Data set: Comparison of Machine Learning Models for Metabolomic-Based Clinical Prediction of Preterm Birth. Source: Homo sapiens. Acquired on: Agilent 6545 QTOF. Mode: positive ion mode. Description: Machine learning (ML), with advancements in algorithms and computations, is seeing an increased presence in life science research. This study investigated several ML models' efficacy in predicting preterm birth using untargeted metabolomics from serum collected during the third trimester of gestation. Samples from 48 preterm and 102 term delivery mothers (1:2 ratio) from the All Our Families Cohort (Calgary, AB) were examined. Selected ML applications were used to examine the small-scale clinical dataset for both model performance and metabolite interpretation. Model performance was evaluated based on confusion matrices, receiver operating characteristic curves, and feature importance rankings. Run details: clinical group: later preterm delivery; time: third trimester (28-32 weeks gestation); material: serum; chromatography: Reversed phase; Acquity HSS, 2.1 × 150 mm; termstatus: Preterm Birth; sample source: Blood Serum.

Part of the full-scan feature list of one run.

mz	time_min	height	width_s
149.080	1.25	5.5e2	6
56.049	1.25	5.3e2	3
212.127	1.25	5.0e2	4
89.070	1.25	4.9e2	5
200.091	1.25	4.7e2	5
205.067	1.25	4.7e2	4
323.168	1.25	4.6e2	4
172.169	1.25	4.6e2	3
234.169	1.25	4.3e2	4
323.027	1.25	4.3e2	4
110.060	1.25	3.9e2	3
214.002	1.25	3.9e2	2
157.097	1.25	3.6e2	2
240.122	1.25	3.5e2	2
159.113	1.25	3.4e2	3
310.145	1.25	3.3e2	2
114.055	1.25	3.3e2	2
206.138	1.25	3.2e2	1
160.107	1.25	1.7e3	4
320.157	1.25	1.2e3	6
269.185	1.25	1.1e3	4
237.000	1.25	1.0e3	5
124.076	1.25	1.0e3	4
258.133	1.25	9.1e2	4
217.155	1.25	8.9e2	8
230.139	1.25	7.5e2	2
172.096	1.25	7.1e2	4
246.206	1.25	6.9e2	4
115.075	1.25	5.3e2	3
149.011	1.25	5.0e2	3
204.159	1.25	4.5e2	4
297.013	1.25	4.4e2	3
188.092	1.25	4.2e2	2
254.101	1.25	4.0e2	4
326.243	1.25	3.9e2	2
228.123	1.25	3.8e2	2
218.137	1.25	3.7e2	1
260.079	1.25	3.3e2	2
125.071	1.26	7.0e2	5
213.036	1.26	5.8e2	3
243.083	1.26	5.8e2	10
242.100	1.26	5.7e2	6
327.190	1.26	5.1e2	4
205.030	1.26	3.9e2	2
273.093	1.26	3.8e2	7
405.026	1.26	3.7e2	3
211.067	1.26	3.4e2	3
140.040	1.26	9.7e2	6
337.145	1.26	8.7e2	7
98.059	1.26	7.9e2	6
260.043	1.26	5.7e2	5
185.984	1.26	3.9e2	5
154.047	1.27	1.6e3	13
170.012	1.27	1.0e3	7
172.040	1.27	8.0e2	5
143.032	1.27	7.3e2	7
110.975	1.27	6.3e2	6
209.089	1.27	4.8e2	7
365.140	1.27	4.7e2	6
305.120	1.27	4.7e2	6
174.014	1.27	4.6e2	6
215.052	1.27	1.5e3	5
240.084	1.27	9.3e2	7
176.029	1.27	6.7e2	8
333.046	1.27	5.4e2	6
240.999	1.27	5.2e2	5
162.017	1.27	4.8e2	8
111.020	1.27	3.9e2	5
207.044	1.27	3.9e2	5
224.089	1.28	7.2e2	6
215.089	1.28	6.4e2	7
219.084	1.28	5.6e2	7
235.997	1.28	5.0e2	12
145.021	1.28	4.9e2	6
116.528	1.28	4.0e2	4
201.073	1.28	6.2e2	11
289.019	1.28	3.9e2	5
226.068	1.28	3.7e2	7
154.123	1.28	3.6e2	5
188.000	1.29	6.7e2	29
191.078	1.29	4.1e2	4
223.049	1.29	3.6e2	4
233.100	1.30	8.6e2	7
199.058	1.30	9.9e2	9
219.017	1.30	8.7e2	7
214.068	1.30	8.1e2	8
117.054	1.30	4.8e2	6
311.064	1.30	3.1e2	3
168.064	1.31	3.5e2	5
174.122	1.32	6.6e2	2
275.110	1.32	3.9e2	6
376.088	1.33	3.4e2	5
289.089	1.33	9.3e2	12
314.120	1.34	4.8e2	12
262.096	1.35	7.1e2	8
232.026	1.35	4.8e2	8
250.105	1.35	3.4e2	5
175.047	1.37	1.7e3	9
216.054	1.37	5.1e2	9
354.142	1.37	3.3e2	5
